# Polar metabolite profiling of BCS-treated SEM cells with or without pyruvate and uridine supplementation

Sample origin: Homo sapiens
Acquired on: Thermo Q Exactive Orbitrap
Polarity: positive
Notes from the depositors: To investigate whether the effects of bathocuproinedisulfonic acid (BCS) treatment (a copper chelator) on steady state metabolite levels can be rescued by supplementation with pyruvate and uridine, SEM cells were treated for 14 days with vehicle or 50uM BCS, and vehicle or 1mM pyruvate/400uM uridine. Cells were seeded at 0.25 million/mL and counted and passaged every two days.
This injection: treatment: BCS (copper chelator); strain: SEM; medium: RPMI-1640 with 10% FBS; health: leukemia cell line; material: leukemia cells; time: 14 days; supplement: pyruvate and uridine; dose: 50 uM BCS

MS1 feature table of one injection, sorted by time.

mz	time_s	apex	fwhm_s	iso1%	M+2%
491.981	255	2.8e5	126	-	-
445.934	255	2.3e5	62	-	-
335.104	255	2.1e5	37	-	-
445.726	255	1.1e5	25	55	-
112.075	255	4.8e4	19	-	-
533.444	255	4.7e4	15	-	-
481.940	255	4.0e4	6	-	-
338.340	257	4.4e5	64	-	-
841.940	257	3.4e5	41	40	-
74.060	257	2.4e5	29	-	-
413.966	257	1.8e5	16	-	-
398.974	257	1.2e5	60	-	-
447.939	257	8.9e4	62	-	-
151.086	257	7.7e4	56	-	-
326.252	257	6.2e4	91	-	-
90.108	257	5.5e4	15	-	-
247.087	257	5.3e4	63	-	-
267.195	257	4.9e4	19	-	-
157.049	257	4.7e4	15	-	-
538.163	257	4.4e4	42	-	-
212.954	257	4.3e4	26	-	-
320.999	257	4.2e4	12	-	-
446.002	258	3.1e5	40	-	-
130.050	258	2.9e5	16	-	-
396.959	258	1.4e5	62	-	-
137.071	258	7.1e4	35	-	-
354.119	258	6.8e4	81	-	-
215.066	258	5.4e4	37	-	-
515.410	258	5.1e4	12	-	-
174.076	260	9.1e4	22	-	-
388.252	260	5.0e4	60	-	-
438.375	260	4.6e4	34	-	-
212.149	260	4.2e4	64	-	-
310.221	260	4.1e4	10	-	-
139.111	260	4.0e4	35	-	-
202.143	260	4.0e4	15	-	-
158.190	261	2.2e5	23	-	-
368.423	261	4.3e4	20	-	-
164.055	261	3.9e4	13	-	-
87.044	261	3.7e4	10	-	-
184.096	263	4.7e4	31	-	-
184.112	263	3.8e4	16	-	-
335.005	264	1.5e5	10	-	-
157.097	264	1.3e5	32	-	-
127.039	264	1.3e5	23	-	-
98.984	264	8.6e4	125	-	-
235.169	264	5.4e4	81	-	-
294.226	264	5.4e4	20	-	-
246.113	264	4.7e4	13	-	-
107.070	264	4.3e4	16	-	-
152.070	264	4.0e4	25	-	-
245.193	264	3.7e4	16	-	-
143.081	266	2.8e5	20	-	-
137.059	266	1.1e5	15	-	-
168.065	266	4.6e4	13	-	-
150.000	267	8.2e4	19	-	-
294.115	269	6.3e4	12	-	-
177.148	269	5.0e4	10	-	-
90.547	269	4.9e4	7	-	-
171.145	269	4.2e4	12	-	-
88.075	270	5.7e5	26	-	-
203.055	271	5.2e4	12	-	-
187.096	271	4.0e4	12	-	-
210.133	273	1.9e5	22	-	-
414.224	273	9.8e4	32	-	-
141.113	273	8.1e4	13	-	-
175.082	273	4.2e4	13	-	-
140.107	274	9.6e4	10	-	-
202.016	274	5.2e4	31	-	-
155.070	276	8.1e4	147	-	-
123.099	276	5.9e4	44	-	-
195.138	276	5.4e4	69	-	-
259.190	276	4.1e4	12	-	-
188.128	276	3.8e4	28	-	-
155.081	277	2.2e5	29	-	-
445.722	277	5.1e4	22	-	-
310.221	277	4.2e4	18	-	-
184.006	279	2.4e5	97	-	-
199.983	279	1.9e5	69	-	-
247.114	279	1.0e5	18	-	-
339.343	279	7.9e4	66	-	-
398.008	279	7.4e4	72	-	-
397.979	279	4.5e4	21	-	-
221.121	280	3.6e5	75	-	-
576.001	280	1.1e5	26	-	-
381.991	280	1.1e5	23	-	-
413.776	280	9.8e4	12	-	-
218.138	280	9.6e4	31	-	-
382.980	280	8.0e4	67	-	-
213.148	280	4.2e4	9	-	-
810.001	282	5.4e4	10	-	-
138.091	282	4.9e4	16	-	-
156.138	282	4.3e4	63	-	-
84.044	282	4.3e4	16	-	-
96.044	282	4.0e4	25	-	-
169.133	283	6.9e4	28	-	-
368.262	283	4.7e4	25	-	-
281.098	285	9.9e4	18	-	-
335.105	285	5.6e4	22	-	-
187.180	286	5.6e5	13	-	-
202.107	286	1.3e5	78	-	-
870.938	286	5.3e4	48	-	-
284.294	286	4.3e4	9	-	-
413.787	288	9.5e4	15	-	-
245.095	288	6.9e4	54	-	-
459.973	288	5.3e4	59	-	-
216.122	288	4.2e4	15	-	-
136.075	288	3.8e4	18	-	-
372.317	288	3.7e4	26	-	-
113.034	289	4.1e5	19	-	-
120.065	289	4.0e5	28	-	-
245.076	289	1.5e5	13	-	-
193.083	289	1.4e5	15	-	-
201.087	289	1.1e5	42	-	-
492.984	289	8.5e4	60	-	-
210.043	289	7.3e4	32	-	-
247.226	289	5.9e4	26	-	-
760.211	289	5.7e4	86	-	-
222.122	289	5.2e4	48	-	-
199.132	289	4.8e4	53	-	-
792.944	289	4.6e4	40	-	-
88.112	290	3.7e5	7	-	-
158.117	290	2.4e5	21	-	-
241.154	290	1.7e5	28	-	-
125.071	290	1.3e5	25	-	-
127.086	290	9.4e4	10	-	-
90.108	290	9.1e4	25	-	-
159.076	290	7.8e4	13	-	-
189.087	290	6.0e4	16	-	-
403.003	290	5.7e4	41	-	-
90.546	290	4.9e4	32	-	-
239.066	290	4.7e4	42	-	-
297.241	290	4.2e4	32	-	-
368.423	290	4.2e4	9	-	-
200.128	292	5.5e4	19	-	-
251.200	292	4.1e4	22	-	-
189.196	292	4.1e4	31	-	-
150.000	293	1.3e5	29	-	-
369.000	293	7.5e4	83	-	-
382.014	293	7.4e4	110	-	-
320.044	293	5.9e4	57	-	-
462.144	293	5.2e4	16	-	-
174.112	293	4.2e4	42	-	-
152.070	293	4.2e4	22	-	-
350.001	295	3.3e5	97	-	-
582.022	295	7.5e4	145	-	-
122.006	295	7.0e4	44	-	-
338.018	295	4.5e4	47	-	-
237.195	295	4.4e4	10	-	-
230.174	295	4.1e4	26	-	-
213.148	295	4.1e4	16	-	-
276.179	296	5.1e4	25	-	-
308.278	296	4.9e4	16	-	-
310.221	296	4.6e4	18	-	-
229.154	298	5.0e4	19	-	-
304.247	298	4.9e4	51	-	-
119.085	298	4.3e4	10	-	-
203.055	298	4.2e4	19	-	-
198.185	299	4.2e4	19	-	-
111.081	301	2.9e5	7	-	-
184.096	301	5.6e4	50	-	-
198.149	301	5.6e4	59	-	-
128.107	301	5.3e4	34	-	-
186.148	301	5.0e4	26	-	-
232.100	301	4.7e4	41	-	-
287.221	301	4.4e4	23	-	-
351.998	301	4.1e4	18	-	-
213.185	301	3.7e4	13	-	-
98.984	302	7.9e4	12	-	-
275.164	302	4.7e4	6	-	-
144.065	302	4.4e4	18	-	-
77.038	302	3.7e4	15	-	-
413.942	304	8.1e4	44	-	-
174.106	304	6.9e4	18	-	-
413.918	304	6.3e4	15	-	-
421.320	304	5.4e4	150	-	-
107.070	304	5.3e4	61	-	-
123.117	304	5.1e4	22	-	-
321.015	304	4.4e4	28	-	-
189.086	304	4.2e4	9	-	-
231.097	305	3.3e5	42	-	-
572.081	305	1.9e5	22	-	-
118.065	305	1.5e5	23	-	-
199.116	305	1.2e5	13	-	-
131.049	305	9.8e4	16	-	-
103.054	305	9.8e4	18	-	-
413.933	305	8.4e4	15	-	-
114.072	305	8.3e4	19	-	-
98.077	305	6.3e4	16	-	-
79.021	305	5.3e4	97	-	-
202.016	305	4.2e4	39	-	-
871.933	305	4.1e4	10	-	-
169.084	307	1.0e5	22	-	-
217.139	307	9.2e4	16	-	-
152.107	307	6.3e4	23	-	-
269.076	307	6.3e4	26	-	-
791.960	307	4.9e4	35	-	-
159.112	307	4.4e4	25	-	-
140.079	308	2.2e5	19	-	-
158.089	308	1.8e5	19	-	-
